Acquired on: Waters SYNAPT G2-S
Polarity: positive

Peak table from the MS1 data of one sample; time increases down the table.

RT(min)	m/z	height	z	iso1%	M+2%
7.50	507.252	6.5e2	-	-	-
7.50	310.203	4.7e2	-	-	-
7.50	280.098	2.4e2	-	-	-
7.56	174.088	4.2e2	-	-	-
7.64	449.249	1.8e3	-	-	-
7.64	493.274	1.7e3	-	-	-
7.64	537.300	9.9e2	-	-	-
7.64	112.966	5.5e2	-	-	-
7.64	371.161	4.7e2	-	-	-
7.64	149.023	4.6e2	-	-	-
7.64	464.280	4.4e2	-	-	-
7.64	261.131	3.9e2	-	-	-
7.64	138.971	3.5e2	-	-	-
7.64	441.294	2.2e2	-	-	-
7.70	329.171	1.1e3	-	-	-
7.70	119.957	4.1e2	-	-	-
7.70	343.187	2.6e2	-	-	-
7.78	277.176	4.2e2	-	-	-
7.78	310.197	2.9e2	-	-	-
7.78	125.070	2.0e2	-	-	-
7.83	293.172	3.5e2	-	-	-
7.91	184.886	8.2e2	-	-	-
7.91	135.970	2.7e2	-	-	-
7.97	336.249	1.0e3	-	-	-
7.97	104.953	5.0e2	-	-	-
7.97	132.055	3.1e2	-	-	-
7.97	337.201	2.5e2	-	-	-
8.03	327.192	6.1e2	-	-	-
8.03	140.997	3.6e2	-	-	-
8.03	109.969	2.5e2	-	-	-
8.10	186.185	7.2e2	-	-	-
8.10	235.205	5.3e2	-	-	-
8.10	259.165	4.0e2	-	-	-
8.10	150.101	2.7e2	-	-	-
8.10	282.278	2.6e2	-	-	-
8.10	100.075	1.8e2	-	-	-
8.16	273.167	5.2e2	-	-	-
8.16	137.964	4.8e2	-	-	-
8.16	116.971	4.4e2	-	-	-
8.16	361.140	2.6e2	-	-	-
